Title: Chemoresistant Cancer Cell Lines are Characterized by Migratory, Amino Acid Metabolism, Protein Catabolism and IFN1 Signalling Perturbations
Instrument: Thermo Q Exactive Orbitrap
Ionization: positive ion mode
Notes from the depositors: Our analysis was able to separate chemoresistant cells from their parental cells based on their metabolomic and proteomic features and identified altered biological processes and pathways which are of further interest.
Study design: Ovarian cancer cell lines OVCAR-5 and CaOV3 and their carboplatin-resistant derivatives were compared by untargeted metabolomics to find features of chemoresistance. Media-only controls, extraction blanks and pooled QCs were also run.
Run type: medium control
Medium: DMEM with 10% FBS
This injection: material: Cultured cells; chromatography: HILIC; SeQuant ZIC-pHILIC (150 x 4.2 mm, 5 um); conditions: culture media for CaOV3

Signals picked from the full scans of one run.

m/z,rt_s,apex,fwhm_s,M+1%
105.954,157,1.3e7,61,3
654.332,185,9.0e6,11,45
934.641,186,1.4e7,9,62
801.552,186,8.6e6,9,56
990.665,186,4.1e6,8,58
1194.820,187,2.3e7,12,87
586.439,187,7.2e6,9,31
841.338,187,4.2e6,23,43
663.454,187,6.9e7,11,-
490.344,187,1.7e7,11,32
473.320,187,1.4e7,13,29
674.461,187,9.7e6,10,57
618.313,187,7.6e6,9,39
680.479,188,2.6e8,12,48
391.284,188,6.5e7,14,-
1070.757,188,6.9e6,8,65
507.370,188,5.0e6,16,23
711.377,189,1.1e7,15,-
1000.789,189,5.9e6,9,-
403.233,189,4.2e6,14,-
750.406,190,1.5e8,19,49
664.462,190,8.4e7,17,34
864.625,190,1.1e7,13,-
485.356,190,7.1e6,12,64
530.479,190,4.9e6,9,32
529.382,190,4.1e6,14,-
752.512,191,3.5e7,14,-
742.637,191,3.3e7,19,43
776.572,191,2.5e7,14,40
796.541,191,2.3e7,14,45
392.288,191,1.8e7,13,-
840.567,191,1.4e7,12,48
441.330,191,1.0e7,14,45
463.343,191,8.5e6,14,52
149.023,191,8.1e6,35,-
884.594,191,6.2e6,14,53
708.489,192,5.1e7,15,43
644.494,192,4.5e7,17,36
688.521,192,3.9e7,14,37
732.547,192,3.1e7,15,45
709.378,192,2.0e7,18,57
820.599,192,1.8e7,13,57
647.459,192,1.5e7,14,48
908.652,192,7.2e6,12,40
558.509,192,6.2e6,13,44
419.316,192,5.5e6,13,-
754.519,192,4.3e6,14,-
1001.793,192,4.1e6,10,46
451.315,193,5.1e6,15,-
620.437,194,7.7e7,17,35
584.398,194,6.5e7,14,31
600.469,194,5.1e7,18,35
586.541,194,2.7e7,39,41
301.215,194,1.4e7,15,22
741.639,194,8.2e6,19,-
865.628,194,5.0e6,15,-
551.504,194,4.4e6,25,-
338.342,195,1.3e8,39,-
576.411,195,7.8e7,18,34
532.385,195,7.6e7,21,32
488.359,195,6.0e7,24,-
512.416,195,5.0e7,21,32
556.442,195,4.9e7,19,33
468.390,195,4.1e7,27,28
567.371,195,2.0e7,15,29
284.188,195,1.6e7,15,21
753.515,195,1.5e7,15,-
355.368,195,7.1e6,38,-
746.217,195,4.9e6,15,34
340.347,196,4.3e6,35,-
675.675,196,4.5e6,22,49
489.362,198,1.9e7,23,-
425.367,198,8.5e6,31,-
299.258,198,4.0e6,19,-
444.332,199,4.1e7,27,29
424.363,201,3.2e7,30,-
381.340,201,5.1e6,29,-
339.345,202,3.0e7,40,-
390.321,202,2.0e7,28,26
450.379,202,1.6e7,34,26
376.259,203,5.2e7,32,-
341.304,203,1.0e7,33,26
393.286,204,2.9e8,33,25
380.337,204,2.1e7,29,-
422.348,204,1.7e7,30,-
768.537,205,2.5e7,25,53
400.306,205,1.9e7,30,28
373.295,205,5.8e6,27,-
685.577,205,1.5e7,48,-
377.263,205,1.3e7,29,-
356.279,205,1.1e7,27,-
279.159,206,8.2e6,35,-
395.293,207,1.0e7,30,-
687.577,208,2.4e7,50,-
336.310,208,1.1e7,27,-
313.273,208,8.4e6,33,25
387.310,208,7.2e6,17,31
355.284,208,5.3e6,27,-
376.342,209,9.6e7,31,25
348.311,209,4.7e7,24,21
359.315,209,3.5e7,32,23
331.284,209,2.2e7,31,22
614.571,209,2.1e7,49,42
703.574,209,1.6e7,45,-
713.608,209,1.5e7,73,-
696.649,209,4.2e6,25,-
658.543,210,6.1e6,33,47
423.351,210,4.9e6,29,-
686.574,211,5.6e7,49,-
688.581,211,5.5e6,40,-
357.301,211,4.1e6,25,-
404.207,212,6.6e7,24,-
387.180,212,2.0e7,22,27
788.613,212,7.8e6,54,-
704.577,212,7.4e6,39,42
761.587,212,6.8e6,52,-
405.210,215,1.7e7,21,17
760.584,215,1.4e7,46,-
286.238,215,5.4e6,29,-
414.286,216,5.8e6,29,-
367.132,217,3.3e8,11,20
420.202,219,4.8e6,21,-
288.253,220,8.6e6,25,28
272.186,220,8.4e6,9,-
419.170,220,6.3e6,21,26
524.371,221,5.6e7,34,30
642.603,221,4.6e6,68,50
715.608,222,2.5e7,78,28
211.109,222,5.7e6,8,-
408.310,224,7.5e6,16,27
714.605,225,6.0e7,74,-
228.196,225,1.6e7,18,14
522.356,226,3.4e7,33,32
510.356,226,4.6e6,32,-
207.159,228,6.4e7,10,11
224.186,228,4.9e7,10,12
380.164,230,4.6e6,11,28
335.106,231,4.2e8,11,19
160.043,231,1.3e8,11,7
496.340,231,6.9e7,33,27
686.231,231,1.4e7,8,38
91.055,231,8.2e6,11,12
352.132,232,1.6e8,11,20
176.071,232,4.6e7,11,11
357.088,232,1.9e7,13,16
114.037,232,6.6e6,11,-
608.386,232,4.0e6,19,31
744.425,234,6.5e6,11,44
307.111,234,4.8e6,11,-
564.359,235,6.3e6,18,29
520.334,237,9.6e6,16,-
172.097,239,9.1e6,12,13
410.326,240,1.1e8,19,28
357.279,240,2.1e7,19,28
785.591,240,1.3e7,15,67
768.634,240,1.2e7,18,51
740.604,241,8.9e6,18,25
309.127,242,1.4e7,14,24
476.307,242,1.2e7,14,21
244.191,243,1.8e7,10,14
226.180,243,8.1e6,11,-
412.333,243,5.0e6,17,18
558.454,243,8.5e6,11,34
586.486,243,6.1e6,9,-
432.280,247,1.5e7,14,22
388.254,252,2.1e7,13,17
343.295,252,4.1e6,24,25
340.259,253,2.2e7,34,44
344.228,257,2.5e7,11,19
259.220,259,4.8e6,11,-
741.643,260,4.6e6,20,-
283.175,263,6.5e6,10,14
300.202,265,2.6e7,11,15
453.344,266,5.2e7,41,27
470.370,266,1.6e7,38,30
502.711,266,7.3e6,51,-
504.710,266,6.7e6,34,-
324.220,266,4.2e6,19,19
352.132,269,6.0e7,6,20
244.201,269,3.2e7,5,-
402.233,269,1.7e7,5,16
446.260,269,8.9e6,5,20
394.174,269,4.3e6,4,-
256.175,270,3.5e7,4,8
239.149,270,3.3e7,4,10
599.402,270,2.6e7,5,36
302.196,270,2.3e7,5,15
358.207,270,2.2e7,4,-
515.170,270,2.1e7,5,25
325.121,270,1.6e7,5,18
454.110,270,8.5e6,5,20
202.086,270,6.3e6,5,16
616.428,270,4.6e6,4,-
194.081,271,5.5e7,6,12
314.181,271,2.3e7,4,-
195.123,271,1.6e7,5,8
425.138,271,1.0e7,4,22
227.175,272,1.5e8,9,12
381.297,275,1.1e7,32,23
353.266,277,7.0e6,20,23
